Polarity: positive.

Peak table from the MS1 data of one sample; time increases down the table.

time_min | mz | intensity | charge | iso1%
17.69 | 694.714 | 1.4e1 | - | -
17.70 | 1210.708 | 3.3e1 | - | -
17.70 | 1550.639 | 1.9e1 | - | -
17.70 | 611.643 | 1.9e1 | - | -
17.70 | 546.497 | 1.9e1 | - | -
17.70 | 597.616 | 1.7e1 | - | -
17.70 | 462.847 | 1.5e1 | - | -
17.70 | 1008.785 | 1.4e1 | - | -
17.70 | 514.878 | 1.3e1 | - | -
17.71 | 568.581 | 4.6e1 | 1 | 38
17.71 | 977.779 | 2.4e1 | - | -
17.71 | 1232.766 | 1.9e1 | - | -
17.71 | 872.810 | 1.4e1 | - | -
17.72 | 592.586 | 4.8e1 | 1 | 57
17.72 | 945.838 | 4.7e1 | - | -
17.72 | 839.844 | 2.7e1 | - | -
17.72 | 1249.722 | 2.3e1 | - | -
17.72 | 722.438 | 2.2e1 | - | -
17.72 | 609.625 | 2.1e1 | - | -
17.72 | 1226.713 | 1.8e1 | - | -
17.72 | 227.955 | 1.7e1 | - | -
17.72 | 141.959 | 1.3e1 | - | -
17.72 | 1228.712 | 1.2e1 | - | -
17.72 | 632.605 | 4.3e1 | - | -
17.72 | 1217.791 | 3.1e1 | - | -
17.72 | 595.596 | 2.6e1 | - | -
17.73 | 1178.751 | 4.2e1 | - | -
17.73 | 650.650 | 3.9e1 | - | -
17.73 | 548.522 | 3.2e1 | - | -
17.73 | 242.925 | 2.4e1 | - | -
17.73 | 692.717 | 2.4e1 | - | -
17.73 | 583.604 | 1.7e1 | - | -
17.73 | 977.766 | 1.7e1 | - | -
17.73 | 145.984 | 1.6e1 | - | -
17.74 | 540.551 | 3.7e1 | - | -
17.74 | 550.543 | 3.6e1 | - | -
17.74 | 662.653 | 3.4e1 | - | -
17.74 | 658.623 | 2.8e1 | - | -
17.74 | 581.585 | 2.5e1 | - | -
17.74 | 508.482 | 2.4e1 | - | -
17.74 | 672.646 | 2.1e1 | - | -
17.74 | 294.944 | 2.0e1 | - | -
17.74 | 555.571 | 1.8e1 | - | -
17.74 | 446.880 | 1.5e1 | - | -
17.74 | 902.743 | 1.5e1 | - | -
17.74 | 1058.788 | 1.4e1 | - | -
17.75 | 646.623 | 4.3e1 | - | -
17.75 | 1074.757 | 3.6e1 | - | -
17.75 | 624.644 | 2.7e1 | - | -
17.75 | 690.681 | 2.4e1 | - | -
17.75 | 656.613 | 2.2e1 | - | -
17.75 | 916.840 | 2.1e1 | - | -
17.76 | 1221.763 | 4.1e1 | - | -
17.76 | 441.302 | 4.1e1 | - | -
17.76 | 596.606 | 3.8e1 | - | -
17.76 | 938.775 | 3.4e1 | - | -
17.76 | 563.528 | 2.4e1 | - | -
17.76 | 922.786 | 2.3e1 | - | -
17.76 | 663.668 | 1.9e1 | - | -
17.76 | 698.224 | 1.4e1 | - | -
17.76 | 672.854 | 1.4e1 | - | -
17.77 | 608.614 | 4.9e1 | - | -
17.77 | 590.562 | 4.9e1 | - | -
17.77 | 582.599 | 4.8e1 | - | -
17.77 | 564.543 | 4.4e1 | - | -
17.77 | 676.680 | 3.4e1 | - | -
17.77 | 588.553 | 2.9e1 | - | -
17.77 | 628.578 | 2.4e1 | - | -
17.77 | 651.663 | 2.4e1 | - | -
17.77 | 510.495 | 2.2e1 | - | -
17.77 | 661.655 | 2.0e1 | - | -
17.77 | 496.482 | 1.8e1 | - | -
17.77 | 706.731 | 1.6e1 | - | -
17.77 | 447.896 | 1.4e1 | - | -
17.77 | 871.787 | 1.3e1 | - | -
17.78 | 616.580 | 3.7e1 | - | -
17.78 | 524.514 | 3.7e1 | - | -
17.78 | 554.563 | 3.1e1 | - | -
17.78 | 644.617 | 2.8e1 | - | -
17.78 | 560.523 | 2.5e1 | - | -
17.78 | 1113.748 | 2.2e1 | - | -
17.78 | 551.532 | 1.9e1 | - | -
17.78 | 498.502 | 1.8e1 | - | -
17.78 | 536.515 | 3.3e1 | - | -
17.78 | 530.837 | 2.4e1 | - | -
17.79 | 623.625 | 3.5e1 | - | -
17.79 | 413.274 | 3.2e1 | - | -
17.81 | 690.691 | 3.1e1 | - | -
17.82 | 534.742 | 4.0e1 | - | -
17.83 | 156.992 | 4.8e1 | - | -
17.83 | 178.992 | 4.0e1 | - | -
17.83 | 102.508 | 3.8e1 | - | -
17.83 | 121.961 | 3.5e1 | - | -
17.83 | 359.810 | 4.1e1 | - | -
17.83 | 195.996 | 3.9e1 | - | -
17.83 | 163.995 | 3.8e1 | - | -
17.83 | 508.710 | 3.8e1 | - | -
17.83 | 399.815 | 3.6e1 | - | -
17.83 | 124.958 | 3.4e1 | - | -
17.83 | 403.811 | 3.1e1 | - | -
